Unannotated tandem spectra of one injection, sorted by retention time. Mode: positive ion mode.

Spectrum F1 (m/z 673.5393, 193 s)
#Product m/z;Relative intensity
329.241;1.00
613.500;0.35
367.281;0.15
638.472;0.11
389.259;0.07
399.245;0.06
613.421;0.05
484.377;0.04
400.243;0.04
468.383;0.04

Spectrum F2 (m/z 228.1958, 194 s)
#Product m/z;Relative intensity
228.193;1.00
175.147;0.38
193.157;0.29
95.086;0.24
211.171;0.22
109.101;0.15
67.055;0.12
81.071;0.10
83.086;0.08
55.056;0.07
97.101;0.05
133.100;0.05
79.056;0.05
210.183;0.04
151.146;0.04
169.970;0.04
119.085;0.04
123.121;0.03
93.070;0.03
137.094;0.03
69.071;0.03
147.121;0.03
135.115;0.03
107.086;0.03
211.096;0.02
151.113;0.02
91.055;0.02
149.131;0.02

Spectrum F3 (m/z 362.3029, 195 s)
#Product m/z;Relative intensity
327.288;1.00
345.300;0.56
253.252;0.20
362.300;0.14
271.264;0.07
345.258;0.04
95.086;0.04
71.087;0.03
57.072;0.03
309.240;0.03
85.103;0.03

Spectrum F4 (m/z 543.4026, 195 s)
#Product m/z;Relative intensity
543.409;1.00
439.209;0.25
508.333;0.17
526.399;0.15
321.239;0.13
153.067;0.09
526.449;0.08
483.277;0.07
525.470;0.07
472.413;0.07
245.139;0.06
508.381;0.05
507.481;0.05
483.207;0.04
481.288;0.04
476.399;0.04
59.062;0.04
245.153;0.04
508.449;0.03
476.378;0.02
59.072;0.02
483.227;0.02
225.187;0.02
483.247;0.01
270.283;0.01
225.008;0.01

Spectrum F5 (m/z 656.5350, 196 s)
#Product m/z;Relative intensity
639.333;1.00
656.534;0.55
639.510;0.08
583.285;0.06

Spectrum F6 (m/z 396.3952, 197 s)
#Product m/z;Relative intensity
59.062;1.00
396.394;0.92
379.319;0.05
295.198;0.04

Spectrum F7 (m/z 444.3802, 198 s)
#Product m/z;Relative intensity
444.380;1.00
59.062;0.30
324.229;0.11
427.377;0.07
409.362;0.06
427.338;0.02
381.373;0.02
239.238;0.02
185.116;0.02
363.294;0.02
395.352;0.02
323.230;0.02
395.317;0.02
391.351;0.01
377.339;0.01
383.237;0.01
363.359;0.01
345.349;0.01
391.202;0.01
310.216;0.01
335.293;0.01
283.263;0.01

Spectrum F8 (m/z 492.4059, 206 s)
#Product m/z;Relative intensity
102.128;1.00
492.404;0.83
475.303;0.39
363.175;0.23
419.239;0.14
307.110;0.08
251.045;0.05
101.107;0.04
369.017;0.04
391.286;0.04

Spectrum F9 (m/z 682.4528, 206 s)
#Product m/z;Relative intensity
665.346;1.00
531.278;0.36
369.350;0.34
637.328;0.26
59.062;0.26
673.977;0.23
119.085;0.18
665.436;0.14
665.509;0.14
629.566;0.14
619.389;0.14
609.275;0.14
637.357;0.13
411.167;0.13
307.120;0.12
429.202;0.11
397.229;0.11
608.252;0.10
344.356;0.10
441.189;0.09
413.201;0.09
292.191;0.08
665.297;0.08
622.168;0.08
620.437;0.08
545.250;0.08
597.342;0.08
633.431;0.07

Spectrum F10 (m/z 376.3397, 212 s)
#Product m/z;Relative intensity
341.305;1.00
359.318;0.57
327.290;0.24
256.966;0.19
267.266;0.12
295.263;0.10
341.258;0.10
263.240;0.06
285.273;0.06
183.208;0.06
57.072;0.05
359.205;0.05
71.086;0.04
95.085;0.04
123.118;0.04
133.084;0.04
81.071;0.04
316.005;0.03
249.264;0.03

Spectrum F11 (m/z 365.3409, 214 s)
#Product m/z;Relative intensity
88.111;1.00
320.293;0.83
109.099;0.83
239.236;0.25
333.274;0.18
264.137;0.13
282.148;0.11
282.183;0.11
149.025;0.10
347.285;0.09
59.068;0.08
67.057;0.07
180.077;0.07
89.062;0.06
323.202;0.06
99.067;0.05
81.080;0.04
151.099;0.04
125.058;0.04
99.114;0.03
86.068;0.03

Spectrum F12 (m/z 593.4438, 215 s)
#Product m/z;Relative intensity
593.446;1.00
576.472;0.10
584.929;0.09
585.428;0.06
279.230;0.05
133.086;0.03
575.454;0.03
558.447;0.03
279.163;0.02
576.341;0.02
522.428;0.02
341.347;0.02
558.490;0.02
89.061;0.02
533.299;0.02
177.113;0.02
558.460;0.01
280.234;0.01
540.463;0.01
413.281;0.01
205.088;0.01
575.490;0.01
221.142;0.01
339.255;0.01
297.244;0.01
265.168;0.01
584.960;0.01
155.098;0.01

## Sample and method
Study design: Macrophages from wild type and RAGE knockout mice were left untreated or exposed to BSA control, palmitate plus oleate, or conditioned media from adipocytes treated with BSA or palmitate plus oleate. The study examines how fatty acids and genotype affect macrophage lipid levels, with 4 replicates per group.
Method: QTOF positive mode
Run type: pooled QC
Data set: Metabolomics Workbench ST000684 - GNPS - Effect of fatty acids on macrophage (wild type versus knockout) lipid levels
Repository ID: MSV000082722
